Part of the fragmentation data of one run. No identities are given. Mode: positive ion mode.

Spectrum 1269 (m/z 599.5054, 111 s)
mz,Height
599.3223,1.000
599.5115,1.000
599.5390,0.500

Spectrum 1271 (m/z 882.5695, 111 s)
mz,Height
184.0721,1.000
804.5469,0.333
804.6027,0.333
808.6216,0.333

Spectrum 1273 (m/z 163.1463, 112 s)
mz,Height
45.0397,1.000
77.0342,1.000
57.0663,0.500
75.0223,0.500
107.0539,0.500
130.0651,0.500
130.0715,0.500
135.0480,0.500
135.0659,0.500

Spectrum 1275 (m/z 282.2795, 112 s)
mz,Height
95.0863,1.000
136.0607,1.000
282.2837,1.000
55.0526,0.667
56.0507,0.667
67.0534,0.667
69.0717,0.667
71.0832,0.667
83.0808,0.667
85.1000,0.667
93.0705,0.667
96.0810,0.667
97.1016,0.667
264.2737,0.667

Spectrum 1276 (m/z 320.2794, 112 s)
mz,Height
228.2327,1.000
88.0747,0.500
258.2682,0.500
272.2808,0.500
320.2809,0.500

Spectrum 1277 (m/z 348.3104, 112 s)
mz,Height
256.2667,1.000
348.3106,0.379
88.0773,0.190
245.1535,0.190
70.0656,0.095
97.0628,0.095
165.0454,0.095
213.1010,0.095
213.1154,0.095

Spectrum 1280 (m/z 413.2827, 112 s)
mz,Height
310.2633,1.000
97.0975,0.333
152.0675,0.333
170.0620,0.333
170.0821,0.333
184.2075,0.333
202.2117,0.333
252.2626,0.333
252.2849,0.333
256.2532,0.333
293.2173,0.333
310.2386,0.333

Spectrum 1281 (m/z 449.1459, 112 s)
mz,Height
163.0369,1.000
393.0637,1.000

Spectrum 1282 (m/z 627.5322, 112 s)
mz,Height
341.3072,1.000
341.2864,0.667
131.0735,0.333
203.1760,0.333
339.2930,0.333

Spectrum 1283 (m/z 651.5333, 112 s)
mz,Height
651.5328,1.000
184.0721,0.402

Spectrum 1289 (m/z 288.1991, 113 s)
mz,Height
116.0703,1.000
69.0670,0.667
87.0228,0.667
217.1385,0.667
73.0215,0.333
79.0464,0.333
95.0905,0.333
101.0373,0.333
168.9716,0.333
169.9521,0.333
169.9685,0.333
171.0567,0.333
184.1961,0.333
271.1736,0.333

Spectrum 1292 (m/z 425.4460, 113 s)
mz,Height
368.4195,1.000
59.0611,0.500
380.3609,0.500
380.3828,0.500

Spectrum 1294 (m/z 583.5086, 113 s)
mz,Height
338.3437,1.000

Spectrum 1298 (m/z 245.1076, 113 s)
mz,Height
83.0899,1.000
55.0506,0.667
57.0738,0.667
69.0718,0.667
71.0880,0.667
81.0670,0.667
82.0734,0.667
98.0999,0.667
108.0903,0.667
131.0688,0.667
131.0849,0.667
164.1478,0.667
41.0389,0.333
70.0727,0.333

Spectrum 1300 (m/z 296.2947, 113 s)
mz,Height
149.0245,1.000
179.9848,1.000
87.0413,0.500
103.0131,0.500
136.0658,0.500
164.0416,0.500
207.9855,0.500

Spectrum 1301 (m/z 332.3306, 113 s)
mz,Height
91.0590,1.000
58.0622,0.667
91.0482,0.667
240.2697,0.667
87.0360,0.333
136.0559,0.333
166.0871,0.333

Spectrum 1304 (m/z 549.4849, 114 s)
mz,Height
549.4836,1.000
219.2040,0.667
111.1134,0.333
135.1151,0.333
237.2104,0.333
505.1656,0.333

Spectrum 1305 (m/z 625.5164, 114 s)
mz,Height
339.2805,1.000
203.1782,0.666
95.0837,0.333
109.0992,0.333
145.1001,0.333
149.1344,0.333
221.0742,0.333
265.2411,0.333
269.2129,0.333
296.1026,0.333
370.1049,0.333

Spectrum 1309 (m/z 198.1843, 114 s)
mz,Height
96.0481,1.000

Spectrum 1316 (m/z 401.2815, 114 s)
mz,Height
298.2634,1.000
85.0288,0.750
240.2806,0.500
81.0657,0.250
201.1243,0.250
240.2588,0.250
297.3564,0.250
298.2367,0.250
298.2901,0.250
342.2636,0.250
384.2574,0.250

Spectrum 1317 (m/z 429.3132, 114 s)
mz,Height
326.3021,1.000
268.2937,0.750
429.3151,0.750
256.2603,0.500
326.2767,0.500
412.2970,0.500
85.0275,0.250
95.0796,0.250
162.0213,0.250
225.9798,0.250
228.2245,0.250
256.2715,0.250
268.3098,0.250
309.2596,0.250

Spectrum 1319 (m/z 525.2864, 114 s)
mz,Height
525.2882,1.000
503.3070,0.079

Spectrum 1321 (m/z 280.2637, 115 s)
mz,Height
149.0159,1.000
149.0279,1.000
57.0685,0.500
67.0408,0.500
81.0669,0.500
150.0194,0.500
150.0332,0.500
202.0680,0.500
262.2560,0.500

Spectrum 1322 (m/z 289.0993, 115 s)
mz,Height
169.9833,1.000
56.0445,0.500
69.0706,0.500
110.0347,0.500
116.0507,0.500
126.9748,0.500
184.2001,0.500
226.1805,0.500
289.1030,0.500

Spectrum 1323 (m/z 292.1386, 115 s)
mz,Height
160.1148,1.000
88.0748,0.500
112.0723,0.500
118.0820,0.500
120.0862,0.500
130.0845,0.500
172.1023,0.500
214.0952,0.500
242.2384,0.500
244.2481,0.500
246.1140,0.500
256.1073,0.500
274.2509,0.500
292.1406,0.500

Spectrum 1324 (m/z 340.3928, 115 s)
mz,Height
340.3891,1.000
209.1564,0.750
161.1317,0.500
67.0546,0.250
93.0665,0.250
95.0878,0.250
96.0852,0.250
110.1010,0.250
114.0866,0.250
121.1047,0.250
136.0657,0.250
145.1051,0.250
209.1686,0.250
322.2381,0.250

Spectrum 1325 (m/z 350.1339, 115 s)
mz,Height
218.0840,1.000
218.0985,1.000
218.0965,0.667
288.2578,0.667
45.0322,0.333
146.1157,0.333
218.0695,0.333
244.2085,0.333
261.1104,0.333

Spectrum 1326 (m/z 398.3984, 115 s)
mz,Height
256.2782,1.000
256.2625,0.600
85.0223,0.200

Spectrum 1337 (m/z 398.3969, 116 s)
mz,Height
256.2647,1.000
85.0288,0.667
284.3133,0.333

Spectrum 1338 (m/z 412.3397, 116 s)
mz,Height
205.0070,1.000
412.3397,0.500

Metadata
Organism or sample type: Homo sapiens
Instrument: ABI Sciex 6600 TripleTOF
Study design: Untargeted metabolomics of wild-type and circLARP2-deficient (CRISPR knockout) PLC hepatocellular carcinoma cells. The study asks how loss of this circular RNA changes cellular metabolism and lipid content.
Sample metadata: genotype: wild type; strain: PLC/PRF/5 (PLC) hepatocellular carcinoma cell line; material: Cultured cells; chromatography: HILIC; ACQUITY UPLC BEH Amide (100 x 2.1mm,1.7um)
Title: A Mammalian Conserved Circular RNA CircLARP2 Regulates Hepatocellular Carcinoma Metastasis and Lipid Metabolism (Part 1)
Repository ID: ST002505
